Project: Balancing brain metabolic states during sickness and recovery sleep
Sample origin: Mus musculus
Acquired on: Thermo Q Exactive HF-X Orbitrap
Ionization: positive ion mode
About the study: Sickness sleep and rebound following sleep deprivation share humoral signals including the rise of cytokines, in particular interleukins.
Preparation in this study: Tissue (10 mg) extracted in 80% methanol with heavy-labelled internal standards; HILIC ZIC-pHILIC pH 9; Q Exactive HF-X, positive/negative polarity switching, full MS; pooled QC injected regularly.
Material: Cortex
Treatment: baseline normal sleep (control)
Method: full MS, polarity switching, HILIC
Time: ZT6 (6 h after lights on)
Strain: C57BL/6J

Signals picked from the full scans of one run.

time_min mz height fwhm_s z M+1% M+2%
15.99 694.8471 1.1e6 13 - - -
15.99 393.8636 1.0e6 11 - - -
15.99 499.8276 8.7e5 11 - - -
15.99 738.8108 8.7e5 12 - - -
15.99 581.8374 7.5e5 13 - - -
15.99 360.8778 7.2e5 9 - - -
15.99 413.8600 6.2e5 15 - - -
15.99 782.7748 5.7e5 12 - - -
15.99 413.8728 5.7e5 9 - - -
15.99 559.8553 5.6e5 12 - - -
15.99 537.8735 4.9e5 10 - - -
15.99 519.8369 4.6e5 11 - - -
15.99 605.7915 4.5e5 11 - - -
15.99 475.8733 4.3e5 8 - - -
15.99 398.8847 3.8e5 15 - - -
15.99 432.8632 3.6e5 24 - - -
15.99 968.7748 3.4e5 13 - - -
15.99 791.7929 3.2e5 11 - - -
15.99 625.8015 2.9e5 12 - - -
15.99 128.5287 2.8e5 12 - - -
15.99 607.8185 2.8e5 17 - - -
15.99 833.7835 2.5e5 13 - - -
16.01 252.9280 4.2e6 11 - - -
16.01 632.8467 2.8e6 12 - - -
16.01 716.8290 1.9e6 12 1 15 -
16.01 610.8649 1.7e6 12 1 15 -
16.01 314.9023 1.4e6 11 - - -
16.01 800.8111 1.3e6 12 - - -
16.01 621.8556 1.2e6 11 - - -
16.01 698.7922 1.1e6 11 - - -
16.01 435.8546 1.1e6 10 - - -
16.01 157.0835 8.1e5 16 - - -
16.01 685.8288 7.7e5 13 - - -
16.01 410.8812 7.2e5 22 - - -
16.01 822.7931 7.2e5 13 - - -
16.01 769.8105 7.1e5 9 - - -
16.01 354.8948 6.7e5 10 - - -
16.01 68.7263 6.6e5 12 - - -
16.01 623.8279 6.2e5 11 - - -
16.01 906.7754 6.2e5 10 - - -
16.01 804.7564 5.3e5 11 - - -
16.01 68.7269 5.2e5 12 - - -
16.01 780.8019 4.3e5 13 - - -
16.01 853.7930 4.3e5 15 - - -
16.01 700.8189 4.0e5 18 - - -
16.01 85.2189 3.7e5 11 - - -
16.01 687.8014 3.4e5 7 - - -
16.01 645.8104 3.1e5 16 - - -
16.01 731.8192 3.1e5 13 - - -
16.01 301.1405 3.0e5 17 - - -
16.01 444.8732 2.8e5 8 - - -
16.01 831.8107 2.8e5 15 - - -
16.01 85.2198 2.8e5 11 - - -
16.01 129.3802 2.7e5 15 - - -
16.01 506.8738 2.7e5 11 - - -
16.01 678.7697 2.7e5 8 - - -
16.01 729.7925 2.6e5 12 - - -
16.01 464.8567 2.5e5 9 - - -
16.03 884.7934 9.9e5 12 - - -
16.03 147.9980 8.7e5 15 - - -
16.03 601.8466 8.6e5 12 - - -
16.03 764.7381 5.3e5 11 - - -
16.03 230.9463 4.8e5 8 - - -
16.03 104.0082 4.2e5 16 - - -
16.03 381.9033 3.9e5 10 - - -
16.03 742.7561 3.8e5 10 - - -
16.03 169.9799 3.7e5 13 - - -
16.03 234.9454 3.4e5 16 - - -
16.03 234.9267 3.3e5 11 - - -
16.03 749.8014 3.1e5 12 - - -
16.03 622.3577 2.9e5 13 - - -
16.03 759.3212 2.7e5 11 - - -
16.03 789.8199 2.6e5 15 - - -
16.05 128.9562 4.6e6 6 - - -
16.05 128.9658 2.8e6 3 - - -
16.05 128.9421 2.7e6 11 - - -
16.05 168.9502 7.9e5 16 - - -
16.05 234.9246 7.7e5 11 - - -
16.05 128.9590 7.3e5 10 - - -
16.05 778.8291 5.9e5 13 - - -
16.05 274.9191 5.0e5 10 - - -
16.07 84.9112 4.8e5 11 - - -
16.07 239.0887 3.2e5 17 - - -
16.09 78.9556 3.1e6 4 - - -
16.09 128.9648 2.7e6 6 - - -
16.09 128.9453 4.9e5 15 - - -
16.09 283.9433 3.7e5 25 - - -
16.10 568.7837 8.8e5 7 - - -
16.10 524.8200 2.8e5 7 - - -
16.10 671.8340 2.7e5 7 - - -
16.12 356.8555 3.5e6 7 - - -
16.12 396.8481 2.4e6 7 - - -
16.12 462.8196 2.0e6 8 - - -
16.12 334.8736 1.1e6 7 - - -
16.12 502.8121 1.1e6 7 - - -
16.12 542.8564 5.6e5 8 - - -
16.12 396.8740 5.5e5 8 - - -
16.12 408.8186 5.1e5 6 - - -
16.12 608.7765 5.1e5 6 - - -
16.12 374.8920 4.6e5 7 - - -
16.12 440.8377 4.4e5 8 - - -
16.12 648.8207 4.0e5 4 - - -
16.12 448.8110 3.5e5 6 - - -
16.12 674.7476 3.4e5 6 - - -
16.12 418.8556 3.4e5 6 - - -
16.12 292.8819 3.3e5 7 - - -
16.12 502.8378 3.3e5 4 - - -
16.12 564.8382 2.8e5 7 - - -
16.12 630.7847 2.6e5 4 - - -
16.12 608.8022 2.6e5 4 - - -
16.12 626.8387 2.6e5 6 - - -
16.12 732.8030 2.6e5 4 - - -
16.12 546.8016 2.5e5 6 - - -
16.14 135.1015 2.8e6 30 - - -
16.14 94.9295 2.5e6 3 - - -
16.14 79.9896 1.6e6 4 - - -
16.14 312.8917 1.1e6 7 - - -
16.14 302.8546 9.4e5 6 - - -
16.14 290.9097 8.6e5 9 - - -
16.14 478.7937 8.6e5 6 - - -
16.14 224.9123 6.9e5 8 - - -
16.14 186.9180 6.7e5 7 - - -
16.14 228.9096 6.4e5 8 - - -
16.14 342.8470 6.0e5 7 - - -
16.14 252.8895 5.1e5 8 - - -
16.14 584.7574 4.9e5 4 - - -
16.14 518.7862 4.6e5 4 - - -
16.14 268.9020 4.5e5 7 - - -
16.14 426.8552 2.6e5 6 - - -
16.16 306.8578 2.7e6 6 - - -
16.16 280.8727 1.7e6 7 - - -
16.16 372.8294 1.4e6 7 - - -
16.16 412.8220 1.2e6 6 - - -
16.16 350.8475 5.7e5 4 - - -
16.16 600.7320 3.9e5 4 - - -
16.16 534.7601 3.7e5 5 - - -
16.16 308.8560 3.5e5 6 - - -
16.16 558.8305 2.6e5 4 - - -
16.18 236.9089 4.0e6 9 - - -
16.18 266.8654 4.0e6 7 - - -
16.18 258.8908 2.2e6 8 - - -
16.18 122.9454 1.3e6 10 - - -
16.18 388.8033 1.1e6 6 - - -
16.18 428.7958 7.1e5 5 - - -
16.18 318.8285 6.0e5 6 - - -
16.18 306.8837 5.7e5 7 - - -
16.18 494.7674 5.5e5 6 - - -
16.18 268.8635 5.0e5 7 - - -
16.18 328.8656 5.0e5 7 - - -
16.18 510.7417 4.7e5 5 - - -
16.18 358.8209 4.0e5 6 - - -
16.18 244.8834 3.5e5 7 - - -
16.20 200.8938 5.1e6 7 - - -
16.20 322.8318 1.6e6 7 - - -
16.20 296.8466 1.2e6 7 - - -
16.20 80.9538 1.1e6 8 - - -
16.20 202.8919 5.8e5 8 - - -
16.20 444.7699 5.1e5 5 - - -
16.20 374.7948 3.9e5 6 - - -
16.20 366.8216 3.7e5 6 - - -
16.20 324.8298 3.1e5 6 - - -
16.20 406.7753 2.6e5 5 - - -
16.20 440.7666 2.6e5 5 - - -
16.22 282.8393 3.6e6 7 - - -
16.22 338.8056 1.3e6 7 - - -
16.22 404.7773 9.0e5 6 - - -
16.22 284.8373 5.6e5 7 - - -
16.22 344.8396 5.3e5 7 - - -
16.22 334.8023 5.1e5 7 - - -
16.22 460.7438 4.9e5 6 - - -
16.22 526.7157 4.1e5 5 - - -
16.22 590.7785 2.9e5 5 - - -
16.22 444.7957 2.7e5 6 - - -
16.24 252.8828 4.8e6 5 - - -
16.24 216.8678 3.9e6 9 - - -
16.24 420.7511 7.8e5 7 - - -
16.24 322.8576 7.4e5 9 - - -
16.24 218.8658 6.8e5 9 - - -
16.24 260.8574 4.9e5 9 - - -
16.24 382.7953 4.2e5 7 - - -
16.24 390.7685 3.6e5 7 - - -
16.24 340.8038 3.4e5 7 - - -
16.24 422.7491 3.0e5 6 - - -
16.24 542.6897 2.9e5 6 - - -
16.24 606.7522 2.9e5 6 - - -
16.25 298.8132 3.6e6 9 - - -
16.25 354.7796 1.2e6 11 - - -
16.25 300.8113 9.4e5 10 - - -
16.25 436.7252 8.1e5 11 - - -
16.25 360.8134 5.4e5 9 - - -
16.25 356.7777 4.7e5 11 - - -
16.25 398.7694 4.5e5 10 - - -
16.25 422.8139 3.7e5 9 - - -
16.25 476.7179 3.6e5 7 - - -
16.25 438.7233 3.5e5 10 - - -
16.25 460.7697 3.4e5 11 - - -
16.25 558.6633 3.0e5 8 - - -
16.27 79.9897 4.2e6 15 1 2 8
16.27 622.7261 4.9e5 11 - - -
16.27 574.6374 2.9e5 11 - - -
16.27 492.6920 2.8e5 12 - - -
16.29 138.9195 4.4e6 11 - - -
16.29 232.8417 2.0e6 10 - - -
16.29 243.9805 7.7e5 16 - - -
16.29 180.8715 6.0e5 10 - - -
16.29 438.7878 5.7e5 11 - - -
16.29 251.0541 4.6e5 20 - - -
16.29 232.0403 4.2e5 16 - - -
16.31 314.7871 3.3e6 10 - - -
16.31 135.1015 2.4e6 12 - - -
16.31 338.8317 1.6e6 11 - - -
16.31 370.7535 1.2e6 10 - - -
16.31 316.7853 1.2e6 10 - - -
16.31 276.8314 8.2e5 11 - - -
16.31 238.8755 7.1e5 10 - - -
16.31 234.8397 5.6e5 10 - - -
16.31 140.9176 5.3e5 11 - - -
16.31 414.7434 4.1e5 10 - - -
16.31 340.8299 4.0e5 12 - - -
16.33 376.7874 7.3e5 10 - - -
16.33 452.6992 6.3e5 9 - - -
16.33 372.7516 5.3e5 10 - - -
16.33 476.7438 4.1e5 10 - - -
16.33 252.0492 3.9e5 17 - - -
16.33 454.6971 3.4e5 10 - - -
16.33 538.7443 3.4e5 11 - - -
16.33 378.7856 2.8e5 10 - - -
16.33 676.6560 2.6e5 9 - - -
16.35 638.7000 5.5e5 9 - - -
16.35 198.9228 4.8e5 15 - - -
16.35 330.7924 4.5e5 15 - - -
16.35 277.0947 3.1e5 26 - - -
16.35 640.6984 2.7e5 9 - - -
16.35 590.7072 2.6e5 12 - - -
16.35 288.0065 2.6e5 12 - - -
16.37 366.7503 7.7e5 11 - - -
16.37 422.7166 3.6e5 12 - - -
16.39 132.0880 1.1e6 18 - - -
16.39 254.8809 8.2e5 21 - - -
16.39 490.7510 5.2e5 12 - - -
16.39 504.6624 2.8e5 11 - - -
16.39 368.7484 2.7e5 12 - - -
16.40 290.8386 3.5e6 16 - - -
16.40 328.7945 1.7e6 15 - - -
16.40 292.8367 7.3e5 16 - - -
16.40 390.7947 6.1e5 14 - - -
16.40 406.7428 3.8e5 17 - - -
16.40 488.6884 2.7e5 15 - - -
16.42 350.7764 6.6e5 19 - - -
16.42 542.7142 5.8e5 9 - - -
16.42 176.9666 2.8e5 10 - - -
16.42 642.6707 2.7e5 8 - - -
16.44 312.8205 1.4e6 20 - - -
16.44 504.7582 8.9e5 9 - - -
16.44 506.7562 2.8e5 9 - - -
16.44 468.8003 2.8e5 9 - - -
16.44 474.7771 2.6e5 18 - - -
16.46 526.7403 6.9e5 9 - - -
16.48 274.8647 2.2e6 11 - - -
16.48 132.1019 2.1e6 18 - - -
16.48 466.8025 1.3e6 9 - - -
16.48 680.7220 3.5e5 8 - - -
16.48 276.8629 3.2e5 9 - - -
16.48 702.7041 3.0e5 7 - - -
16.50 135.1015 2.4e6 9 - - -
16.50 428.8466 2.3e6 10 - - -
16.50 488.7842 1.1e6 8 - - -
16.50 296.8466 6.8e5 9 - - -
16.50 664.7482 6.0e5 8 - - -
16.50 642.7662 5.6e5 9 - - -
16.50 510.7663 5.4e5 8 - - -
16.50 686.7300 3.3e5 8 - - -
16.50 430.8444 3.3e5 9 - - -
16.50 818.7297 2.8e5 6 - - -
16.52 450.8284 1.5e6 9 - - -
16.52 626.7922 8.4e5 9 - - -
16.52 472.8104 7.2e5 8 - - -
16.54 236.9089 3.9e6 15 - - -
16.54 434.8545 1.3e6 12 - - -
16.54 258.8908 9.3e5 11 - - -
16.54 604.8104 6.6e5 9 - - -
16.54 216.9252 6.3e5 32 - - -
16.54 648.7744 4.6e5 8 - - -
16.54 176.9674 3.4e5 6 - - -
16.54 802.7562 3.1e5 9 - - -
16.56 412.8725 2.8e6 16 - - -
16.56 390.8906 2.2e6 26 - - -
16.56 588.8363 1.5e6 21 - - -
16.56 566.8545 7.4e5 43 - - -
16.56 456.8363 4.3e5 12 - - -
16.56 176.9896 4.3e5 16 - - -
16.56 238.9070 3.1e5 11 - - -
16.56 280.8727 3.1e5 10 - - -
16.57 610.8182 8.4e5 15 - - -
16.57 764.8006 5.7e5 28 - - -
16.57 786.7825 4.5e5 16 - - -
16.59 632.8000 3.3e5 10 - - -
16.61 135.1015 2.4e6 6 - - -
16.61 242.9169 4.2e5 20 - - -
16.63 132.1019 2.4e6 6 - - -
16.63 152.1281 1.5e6 27 - - -
16.63 124.0869 1.1e6 59 - - -
16.65 104.0705 4.2e6 15 - - -
16.65 594.8443 5.8e5 26 - - -
16.65 770.8088 2.8e5 30 - - -
16.67 122.0811 3.0e6 9 1 5 -
16.67 114.0662 2.9e6 84 - - -
16.67 124.0968 2.3e6 65 - - -
16.67 396.8986 2.1e6 37 - - -
16.67 418.8805 6.5e5 23 - - -
16.67 176.9747 4.8e5 8 - - -
16.69 220.9350 2.2e6 34 - - -
16.69 132.1019 2.1e6 9 - - -
16.71 572.8624 1.9e6 45 1 4 -
16.71 748.8269 7.6e5 50 - - -
16.71 176.9665 5.5e5 26 - - -
16.76 176.9517 5.5e5 29 - - -
16.76 742.8181 4.6e5 55 - - -
16.78 212.0901 4.4e5 7 - - -
16.80 194.0845 4.2e6 25 - - -
16.80 217.9977 3.5e6 45 - - -
16.80 132.1019 2.0e6 14 - - -
16.80 98.9841 8.8e5 27 - - -
16.84 212.0990 8.1e5 8 1 17 -
16.84 212.1026 2.7e5 8 - - -
16.86 158.9607 1.9e6 26 - - -
16.86 280.9934 5.7e5 161 - - -
16.88 122.0811 2.5e6 10 - - -
16.89 135.1015 2.5e6 9 - - -
16.89 176.9772 2.8e5 8 - - -
16.91 176.9900 5.4e5 35 - - -
16.93 924.7910 3.1e5 62 - - -
16.95 550.8804 3.6e6 136 - - -
16.95 176.9668 6.1e5 23 - - -
16.99 135.1015 2.5e6 15 - - -
16.99 212.0888 3.6e5 27 - - -
16.99 352.9218 2.5e5 24 - - -
17.01 98.9841 9.7e5 15 - - -
17.04 158.9606 2.2e6 14 - - -
17.04 152.1281 1.4e6 14 - - -
17.06 118.0610 1.3e6 18 - - -
17.06 750.7875 2.6e5 95 - - -
17.08 176.9669 5.6e5 19 - - -
17.08 212.0892 3.9e5 15 - - -
17.08 104.1069 2.7e5 10 - - -
17.10 574.8259 5.0e5 125 - - -
17.14 104.0705 4.6e6 16 - - -
17.16 122.0811 2.4e6 5 - - -
17.18 193.9934 2.6e5 11 - - -
17.20 135.1015 2.5e6 27 - - -
17.20 726.8449 1.3e6 103 - - -
17.21 308.0907 5.4e5 152 - - -
17.23 98.9841 9.5e5 7 - - -
17.25 176.9667 5.9e5 23 - - -
17.25 193.9926 2.6e5 30 - - -
17.27 152.1281 1.4e6 18 - - -
17.27 352.9223 2.9e5 32 - - -
17.31 98.9841 1.0e6 6 - - -
17.33 176.9904 5.7e5 36 - - -
17.46 902.8092 4.8e5 76 - - -
17.48 195.1227 2.7e5 46 - - -
17.50 194.0844 4.8e6 109 1 7 -
17.50 122.0811 2.7e6 14 - - -
17.51 104.0705 4.4e6 16 - - -
17.51 217.9977 4.2e6 83 1 3 -
17.51 171.1128 2.8e6 72 - - -
17.51 132.1019 2.3e6 23 - - -
17.53 176.9766 5.7e5 6 - - -
17.55 176.9895 6.2e5 9 - - -
17.57 132.1018 2.2e6 6 - - -
17.57 98.9841 1.1e6 24 - - -
17.57 354.9389 1.1e6 140 - - -
17.57 212.0692 3.7e5 38 - - -
17.61 176.9757 6.7e5 127 - - -
17.61 176.9900 5.9e5 8 - - -
17.65 104.0705 4.5e6 6 - - -
17.67 132.1019 2.4e6 8 - - -
17.68 176.9675 6.1e5 21 - - -
17.68 193.9934 2.7e5 9 - - -
17.72 199.9871 1.3e6 148 - - -
17.72 124.0869 8.2e5 6 - - -
17.72 212.0891 4.3e5 48 - - -
17.72 193.9926 2.6e5 25 - - -
17.74 214.0990 4.1e5 165 - - -
17.74 352.9222 3.2e5 32 - - -
17.76 176.9514 5.8e5 14 - - -
17.83 124.0869 7.0e5 5 - - -
17.85 158.9606 2.6e6 45 - - -
17.87 104.0705 4.2e6 15 - - -
17.87 135.1015 2.6e6 14 - - -
17.87 114.0662 2.5e6 74 1 5 -
17.87 132.1019 2.4e6 15 - - -
17.87 152.1281 1.4e6 29 - - -
17.87 98.9841 1.2e6 43 - - -
17.91 124.0968 2.3e6 35 - - -
17.93 728.8063 5.1e5 120 - - -
17.93 904.7712 3.7e5 111 - - -
17.97 176.9892 5.9e5 9 - - -
18.02 212.0891 4.4e5 30 - - -
18.02 193.9927 2.6e5 19 - - -
